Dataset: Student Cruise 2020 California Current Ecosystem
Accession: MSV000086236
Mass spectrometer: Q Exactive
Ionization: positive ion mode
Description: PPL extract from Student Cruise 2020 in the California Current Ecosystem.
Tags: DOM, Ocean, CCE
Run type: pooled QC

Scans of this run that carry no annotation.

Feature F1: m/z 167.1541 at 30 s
84.960,1.000
102.971,0.267
120.981,0.162
143.997,0.061
167.154,0.573

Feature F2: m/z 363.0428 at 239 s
84.959,0.044
180.044,0.089
208.039,0.243
226.050,0.085
271.087,0.043
317.037,0.052
335.048,0.514
353.059,1.000
363.043,0.448

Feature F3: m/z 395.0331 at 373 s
306.063,0.049
349.030,0.101
352.015,0.083
367.038,0.934
370.026,0.142
385.049,1.000

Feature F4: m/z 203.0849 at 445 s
84.961,0.069
161.096,0.046
162.007,0.054
193.871,0.035
203.086,1.000

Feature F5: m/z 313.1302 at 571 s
211.099,0.019
212.107,0.035
213.115,0.078
240.102,0.133
241.110,0.346
257.104,0.027
268.097,0.183
269.104,0.017
284.092,0.023
285.100,0.197
285.135,0.032
286.107,0.103
298.106,0.014
313.131,1.000

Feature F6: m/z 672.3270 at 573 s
268.097,1.000
286.107,0.690
314.138,0.378

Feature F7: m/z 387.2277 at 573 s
268.097,1.000
286.107,0.877
314.139,0.158

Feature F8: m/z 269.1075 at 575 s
184.112,0.098
185.115,0.385
212.107,0.151
213.110,1.000
241.105,0.082

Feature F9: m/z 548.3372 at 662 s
107.050,0.057
119.050,0.060
163.112,0.357
175.112,0.220
213.091,0.259
241.086,0.084
269.154,0.203
297.148,1.000
325.216,0.072
353.211,0.590

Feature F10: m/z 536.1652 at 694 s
91.058,0.124
149.045,0.181
167.055,0.246
223.064,0.042
225.043,0.051
239.095,0.079
281.051,0.146
283.031,0.071
299.062,1.000
344.976,0.171
359.028,0.088
415.036,0.123

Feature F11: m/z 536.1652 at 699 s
91.058,0.122
149.045,0.202
167.055,0.222
239.095,0.062
281.052,0.112
283.031,0.068
299.062,1.000
344.977,0.148
359.028,0.074
415.037,0.131
503.109,0.041

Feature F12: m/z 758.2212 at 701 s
91.058,0.251
149.045,0.209
167.056,0.268
221.084,0.107
225.043,0.185
239.095,0.212
281.051,0.146
283.031,0.054
285.010,0.074
299.062,1.000
344.976,0.154
355.070,0.162
359.028,0.372
415.037,0.151
429.089,0.117
503.108,0.061

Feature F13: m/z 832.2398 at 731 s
91.058,0.635
149.045,0.234
167.055,0.441
221.084,0.213
225.043,0.302
227.022,0.082
239.095,0.525
268.978,0.078
281.052,0.133
283.030,0.062
285.009,0.387
299.062,0.985
303.020,0.074
342.998,0.051
344.976,0.175
355.070,1.000
359.029,0.273
373.081,0.099
415.036,0.083
418.995,0.102
429.089,0.086
503.108,0.055

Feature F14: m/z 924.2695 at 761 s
91.058,0.851
149.045,0.128
167.056,0.214
223.064,0.229
225.043,0.273
227.022,0.055
239.095,0.092
268.976,0.179
281.051,0.115
285.009,0.547
297.082,0.053
299.062,0.747
303.021,0.174
324.987,0.049
341.017,0.105
342.997,0.067
344.975,0.090
355.070,1.000
359.028,0.876
371.100,0.186
373.081,0.178
429.089,0.259

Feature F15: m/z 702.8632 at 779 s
90.977,0.442
158.964,0.585
226.952,1.000
294.940,0.042
362.926,0.143
430.914,0.043

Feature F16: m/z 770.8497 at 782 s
90.977,0.323
158.964,0.391
195.003,0.048
226.951,1.000
294.939,0.045
362.926,0.185
430.914,0.076

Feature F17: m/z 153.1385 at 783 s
79.997,0.031
88.005,0.029
89.003,0.411
98.008,0.196
100.015,0.049
101.012,0.102
102.022,0.045
107.001,0.023
111.092,0.018
111.969,0.026
112.018,0.084
115.964,0.023
117.960,0.212
118.968,0.030
130.017,0.066
135.970,0.107
140.976,0.054
153.139,1.000

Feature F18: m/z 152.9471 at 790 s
84.960,0.074
88.005,0.241
88.953,0.222
89.003,0.954
97.010,0.114
98.008,0.520
100.015,0.246
101.012,0.087
102.022,0.082
102.949,0.104
109.020,0.060
111.969,1.000
112.018,0.159
113.964,0.097
115.964,0.125
117.960,0.562
118.968,0.088
129.979,0.263
130.017,0.217
135.970,0.276
140.976,0.129
147.967,0.103
